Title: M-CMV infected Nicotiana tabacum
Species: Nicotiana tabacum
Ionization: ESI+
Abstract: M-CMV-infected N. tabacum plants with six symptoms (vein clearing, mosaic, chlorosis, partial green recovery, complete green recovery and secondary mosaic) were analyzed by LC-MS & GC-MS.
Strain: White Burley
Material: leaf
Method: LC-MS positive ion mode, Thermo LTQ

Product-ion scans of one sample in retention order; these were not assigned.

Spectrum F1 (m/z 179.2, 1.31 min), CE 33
M/Z  rel_int
120.1  4.23
130.0  8.22
131.2  4.32
131.9  100.00
132.9  12.67
148.0  23.86
161.1  7.20
162.1  5.63

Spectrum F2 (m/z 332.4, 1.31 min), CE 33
M/Z  rel_int
152.0  5.84
170.1  8.31
314.2  100.00
315.2  14.48

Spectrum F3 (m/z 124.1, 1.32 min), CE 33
M/Z  rel_int
106.9  100.00
124.0  5.07

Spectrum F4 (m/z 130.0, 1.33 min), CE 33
M/Z  rel_int
83.8  100.00
111.0  3.89
130.0  95.61

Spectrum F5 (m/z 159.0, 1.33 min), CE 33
M/Z  rel_int
102.0  0.85
113.9  0.59
117.9  3.66
131.0  0.51
132.1  1.57
140.0  1.39
141.0  2.27
142.0  0.93
144.0  0.75
158.9  100.00

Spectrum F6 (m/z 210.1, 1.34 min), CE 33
M/Z  rel_int
175.0  5.72
178.0  11.52
192.9  100.00

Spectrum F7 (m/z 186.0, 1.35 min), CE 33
M/Z  rel_int
139.9  22.61
168.2  7.29
169.1  100.00

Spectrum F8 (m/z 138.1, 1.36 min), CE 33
M/Z  rel_int
120.8  100.00

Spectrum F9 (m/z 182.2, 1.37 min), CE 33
M/Z  rel_int
134.1  4.53
135.9  24.79
164.9  100.00
166.0  6.07

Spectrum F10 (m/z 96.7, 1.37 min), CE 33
M/Z  rel_int
95.9  38.60
96.9  100.00

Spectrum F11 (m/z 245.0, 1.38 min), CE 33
M/Z  rel_int
112.9  100.00

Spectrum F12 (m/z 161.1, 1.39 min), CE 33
M/Z  rel_int
105.9  4.88
106.8  25.27
131.9  8.12
143.2  6.93
143.9  100.00
161.1  6.94

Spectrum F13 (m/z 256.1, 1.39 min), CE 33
M/Z  rel_int
237.3  3.09
239.0  100.00

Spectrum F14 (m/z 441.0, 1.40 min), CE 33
M/Z  rel_int
146.2  3.07
163.1  100.00

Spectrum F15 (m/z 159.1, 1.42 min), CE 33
M/Z  rel_int
102.1  1.68
118.0  3.88
130.0  0.72
131.0  1.17
131.9  1.41
139.9  9.38
141.0  4.45
142.0  0.75
144.0  0.62
159.1  100.00

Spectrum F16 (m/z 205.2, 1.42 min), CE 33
M/Z  rel_int
149.0  9.22
169.1  6.28
170.0  28.81
186.2  41.24
187.2  100.00
188.0  6.30

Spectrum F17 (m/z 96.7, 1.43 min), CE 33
M/Z  rel_int
95.9  37.13
97.0  100.00

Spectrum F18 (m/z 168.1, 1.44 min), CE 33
M/Z  rel_int
125.9  56.74
151.0  100.00
152.0  5.32
167.9  3.81

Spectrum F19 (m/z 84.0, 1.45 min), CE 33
M/Z  rel_int
83.8  100.00

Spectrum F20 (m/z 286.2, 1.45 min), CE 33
M/Z  rel_int
106.9  14.22
268.9  100.00

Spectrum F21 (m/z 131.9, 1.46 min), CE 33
M/Z  rel_int
85.9  100.00
132.1  4.11

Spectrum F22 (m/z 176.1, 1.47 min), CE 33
M/Z  rel_int
130.0  100.00

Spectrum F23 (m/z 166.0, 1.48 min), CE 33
M/Z  rel_int
119.0  3.44
120.0  3.84
123.1  3.44
132.8  20.58
134.0  8.85
147.0  4.91
148.8  100.00

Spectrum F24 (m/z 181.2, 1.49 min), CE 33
M/Z  rel_int
132.1  5.10
133.0  69.68
134.0  100.00
135.1  24.68
136.0  4.61
149.0  8.09
154.1  11.96
161.9  8.37
163.0  40.84
164.0  6.28
181.1  18.15

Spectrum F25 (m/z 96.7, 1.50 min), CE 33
M/Z  rel_int
69.0  0.90
97.0  100.00

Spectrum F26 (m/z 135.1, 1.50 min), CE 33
M/Z  rel_int
88.9  100.00
135.0  3.12

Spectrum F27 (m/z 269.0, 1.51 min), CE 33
M/Z  rel_int
89.0  5.21
135.0  100.00

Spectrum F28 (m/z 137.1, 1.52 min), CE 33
M/Z  rel_int
88.9  32.45
89.9  100.00

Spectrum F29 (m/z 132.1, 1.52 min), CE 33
M/Z  rel_int
85.8  100.00
132.0  4.59

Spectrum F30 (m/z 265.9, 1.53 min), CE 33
M/Z  rel_int
135.0  6.02
161.0  5.57
175.9  55.76
187.1  3.70
188.1  8.85
190.1  46.66
207.3  3.77
216.1  5.80
220.1  16.76
234.0  100.00
247.3  8.44
248.3  6.70
249.2  3.80
251.0  8.64
252.1  23.16

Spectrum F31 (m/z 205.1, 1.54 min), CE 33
M/Z  rel_int
149.0  12.02
168.9  8.95
170.1  27.49
186.1  45.07
187.0  100.00
187.9  8.99

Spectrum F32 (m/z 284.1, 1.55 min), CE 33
M/Z  rel_int
152.0  100.00

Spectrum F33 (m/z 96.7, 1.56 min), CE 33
M/Z  rel_int
95.9  50.83
97.0  100.00

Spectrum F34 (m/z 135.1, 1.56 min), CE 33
M/Z  rel_int
89.1  100.00
135.1  8.61

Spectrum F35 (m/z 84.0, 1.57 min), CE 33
M/Z  rel_int
83.0  2.20
83.9  100.00

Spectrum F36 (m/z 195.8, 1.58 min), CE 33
M/Z  rel_int
163.1  14.65
164.0  100.00
177.1  6.98
178.1  5.07
179.1  3.25
181.6  5.46

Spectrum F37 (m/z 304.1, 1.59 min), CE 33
M/Z  rel_int
199.1  22.84
285.4  4.27
286.3  20.01
287.0  100.00

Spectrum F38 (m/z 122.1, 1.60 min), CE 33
M/Z  rel_int
60.8  1.01
93.0  1.07
102.9  0.76
104.1  1.49
104.9  3.50
122.0  100.00

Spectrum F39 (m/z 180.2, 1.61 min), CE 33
M/Z  rel_int
132.1  13.82
133.1  74.90
134.1  100.00
135.0  19.68
148.0  5.84
161.0  8.94
162.0  16.67
162.9  98.39
180.1  3.10

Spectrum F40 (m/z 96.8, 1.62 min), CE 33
M/Z  rel_int
95.8  62.40
96.9  100.00

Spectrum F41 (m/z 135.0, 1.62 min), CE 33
M/Z  rel_int
89.0  100.00
135.1  16.10

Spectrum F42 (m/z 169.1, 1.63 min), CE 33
M/Z  rel_int
123.0  22.97
152.0  100.00

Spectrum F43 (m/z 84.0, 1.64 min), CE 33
M/Z  rel_int
54.9  0.01
83.8  100.00

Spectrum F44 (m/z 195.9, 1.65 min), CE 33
M/Z  rel_int
163.0  13.44
163.9  100.00
177.1  4.77
178.0  4.94
179.1  3.57
181.7  5.11

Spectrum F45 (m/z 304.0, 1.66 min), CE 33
M/Z  rel_int
199.0  21.79
285.3  6.35
286.0  4.71
286.9  100.00

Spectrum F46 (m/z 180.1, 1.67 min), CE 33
M/Z  rel_int
132.1  15.60
133.1  85.01
134.0  99.32
135.1  18.64
146.9  3.97
148.0  5.94
151.1  3.66
161.0  10.42
162.0  18.66
163.0  100.00
180.2  3.10

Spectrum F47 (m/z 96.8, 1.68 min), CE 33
M/Z  rel_int
95.9  44.46
96.9  100.00

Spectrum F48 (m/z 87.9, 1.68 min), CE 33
M/Z  rel_int
70.9  1.00
88.0  100.00

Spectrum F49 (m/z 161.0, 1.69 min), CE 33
M/Z  rel_int
86.9  4.06
88.0  27.81
106.0  5.30
106.9  22.66
117.9  3.60
129.0  4.86
130.0  5.69
132.0  8.39
133.1  6.71
142.0  6.27
143.0  18.73
144.0  100.00
161.1  10.12

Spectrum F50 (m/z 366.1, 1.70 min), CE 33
M/Z  rel_int
149.1  3.23
205.0  6.66
260.1  8.21
278.5  14.20
279.2  100.00
347.2  15.65
348.3  3.13

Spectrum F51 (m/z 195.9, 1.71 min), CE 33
M/Z  rel_int
163.1  11.08
164.0  100.00
177.1  4.12
178.1  6.17
181.6  4.79

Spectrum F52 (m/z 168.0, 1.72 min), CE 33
M/Z  rel_int
121.0  10.50
122.0  7.65
134.8  15.81
138.9  3.20
140.0  3.47
149.0  7.78
150.0  12.68
151.0  100.00

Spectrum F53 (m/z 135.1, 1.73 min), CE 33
M/Z  rel_int
88.9  100.00
135.0  19.78

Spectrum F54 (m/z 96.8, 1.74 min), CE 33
M/Z  rel_int
69.0  0.55
97.0  100.00

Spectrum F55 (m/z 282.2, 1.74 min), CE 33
M/Z  rel_int
84.9  8.46
135.9  4.54
145.0  3.04
162.9  7.30
211.0  4.97
229.0  100.00
246.2  6.24
246.9  36.89

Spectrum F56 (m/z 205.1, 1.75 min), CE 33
M/Z  rel_int
148.9  13.22
169.0  8.07
170.1  27.91
186.2  47.85
187.1  100.00
188.0  7.40

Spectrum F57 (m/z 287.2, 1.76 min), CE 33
M/Z  rel_int
100.9  4.39
111.1  4.44
112.1  19.62
124.9  6.30
128.9  39.23
130.0  4.65
140.1  96.83
141.0  5.86
147.1  24.94
185.1  10.00
199.2  22.28
201.2  3.96
203.1  5.70
222.8  3.78
225.0  5.40
240.1  9.23
241.0  4.71
250.2  3.85
254.1  3.27
268.0  100.00
269.1  70.02
270.3  9.68

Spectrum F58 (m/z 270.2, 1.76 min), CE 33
M/Z  rel_int
253.0  100.00

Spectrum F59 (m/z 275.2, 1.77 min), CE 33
M/Z  rel_int
112.8  8.75
122.1  8.55
153.9  7.10
156.1  13.96
185.0  100.00
188.1  15.92
195.9  10.07
214.5  10.19
215.2  7.10
224.1  6.46
229.1  16.47
230.4  7.66
232.3  8.96
233.2  6.68
239.3  15.53
243.2  17.38
245.5  6.65
247.0  8.97
256.1  59.72
257.1  75.59
258.1  31.47
259.3  16.72

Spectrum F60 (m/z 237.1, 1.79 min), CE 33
M/Z  rel_int
105.9  34.38
159.1  7.46
163.2  7.29
176.9  4.77
190.0  5.45
200.2  6.95
205.0  3.24
207.2  3.29
218.2  27.20
219.4  26.59
220.1  100.00

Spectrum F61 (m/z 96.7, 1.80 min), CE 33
M/Z  rel_int
69.0  0.77
96.9  100.00

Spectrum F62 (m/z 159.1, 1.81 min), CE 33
M/Z  rel_int
72.0  0.51
84.0  0.61
99.1  0.50
102.0  3.65
112.1  0.52
113.9  0.59
116.0  0.51
117.0  0.75
118.1  1.65
126.9  1.10
130.2  1.82
131.1  12.16
132.0  1.76
140.0  3.19
141.0  7.78
142.1  1.40
159.0  100.00

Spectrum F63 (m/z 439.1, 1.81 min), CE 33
M/Z  rel_int
174.1  10.17
220.0  100.00
